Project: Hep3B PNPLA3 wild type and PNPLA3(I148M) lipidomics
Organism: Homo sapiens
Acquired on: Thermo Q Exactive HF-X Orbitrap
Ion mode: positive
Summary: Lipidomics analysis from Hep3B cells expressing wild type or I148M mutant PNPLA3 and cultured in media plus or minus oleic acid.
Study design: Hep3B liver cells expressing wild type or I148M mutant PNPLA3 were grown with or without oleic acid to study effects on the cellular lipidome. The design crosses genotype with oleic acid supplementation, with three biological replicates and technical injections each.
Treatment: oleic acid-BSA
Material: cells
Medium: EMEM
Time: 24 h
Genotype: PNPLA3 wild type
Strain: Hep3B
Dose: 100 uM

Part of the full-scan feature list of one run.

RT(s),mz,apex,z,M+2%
1192,732.549,1.2e6,-,-
1193,384.325,1.2e6,-,-
1194,893.699,6.8e6,1,24
1194,928.794,5.1e6,1,28
1194,723.600,2.9e6,1,-
1194,865.285,2.2e6,-,-
1194,627.534,9.3e5,-,-
1194,584.472,8.9e5,-,-
1194,954.810,3.2e6,1,-
1194,1733.464,2.0e6,-,-
1194,855.743,1.8e6,-,-
1194,1459.045,1.3e6,-,-
1194,246.101,9.9e5,-,-
1194,452.394,9.6e5,-,-
1195,1475.067,8.0e6,-,-
1195,1449.051,5.3e6,1,35
1195,1754.525,4.7e6,-,-
1195,888.761,3.9e6,1,-
1195,1729.511,3.5e6,1,-
1195,919.713,3.4e6,-,-
1195,882.762,1.6e6,-,-
1196,599.503,5.1e6,-,-
1196,1423.035,4.5e6,1,36
1196,1004.826,3.9e6,1,-
1196,600.506,3.4e6,-,-
1196,639.582,9.4e5,-,-
1197,1879.570,4.2e6,1,-
1197,932.777,1.9e6,-,-
1197,856.745,1.7e6,-,-
1197,237.453,1.2e6,-,-
1197,282.279,1.1e6,-,-
1197,496.420,1.1e6,-,-
1198,1765.522,8.0e6,1,86
1198,1476.071,7.1e6,1,16
1198,1853.553,5.9e6,1,81
1198,969.730,5.6e6,1,31
1198,1803.536,5.0e6,1,83
1198,1791.540,3.8e6,1,77
1198,905.750,3.1e6,-,-
1198,1777.523,3.1e6,1,-
1198,957.398,2.2e6,-,-
1198,940.318,2.1e6,-,-
1198,702.650,2.1e6,-,-
1198,964.825,1.9e6,-,-
1198,1458.040,1.6e6,-,-
1198,237.196,1.6e6,-,-
1198,856.687,1.5e6,-,-
1198,941.308,1.4e6,-,-
1199,589.518,7.5e6,1,-
1199,649.518,5.6e6,1,-
1199,509.456,5.0e6,1,-
1199,699.603,3.6e6,-,-
1199,523.471,3.3e6,-,-
1199,214.372,3.1e6,-,-
1199,978.814,3.1e6,1,-
1199,1827.536,3.1e6,1,-
1199,1600.446,2.2e6,-,-
1199,815.782,1.9e6,-,-
1199,914.646,1.7e6,-,-
1199,230.698,1.3e6,-,-
1199,836.712,1.2e6,-,-
1199,628.499,1.1e6,-,-
1199,786.600,8.5e5,-,-
1199,208.685,7.9e5,-,-
1200,561.487,8.0e6,1,-
1200,1739.505,6.6e6,1,99
1200,1678.492,5.4e6,1,25
1200,943.715,5.0e6,1,-
1200,1651.475,4.9e6,1,62
1200,813.693,4.3e6,1,31
1200,1663.472,3.3e6,1,69
1200,1713.491,3.2e6,1,-
1200,623.503,3.0e6,-,-
1200,1625.459,3.0e6,1,86
1200,968.883,1.6e6,-,-
1200,1705.511,1.6e6,-,-
1200,829.667,1.3e6,-,-
1200,730.660,1.3e6,-,-
1201,1689.491,5.2e6,1,59
1201,916.793,3.2e6,-,-
1201,890.778,3.0e6,1,-
1201,551.503,2.8e6,-,-
1201,537.487,2.4e6,-,-
1201,963.818,2.4e6,-,-
1201,964.909,1.1e6,-,-
1202,901.725,2.9e6,1,-
1202,1447.032,1.0e6,-,-
1202,855.684,2.3e6,-,-
1202,1721.463,1.2e6,-,-
1202,565.566,1.0e6,-,-
1203,1743.527,2.9e6,-,-
1203,962.816,2.5e6,-,-
1203,867.683,2.2e6,-,-
1203,917.798,1.7e6,1,-
1203,704.629,1.4e6,-,-
1203,942.811,1.3e6,-,-
1203,663.640,1.0e6,-,-
1204,865.725,6.9e6,1,25
1204,891.740,4.0e6,1,-
1204,587.503,2.3e6,-,-
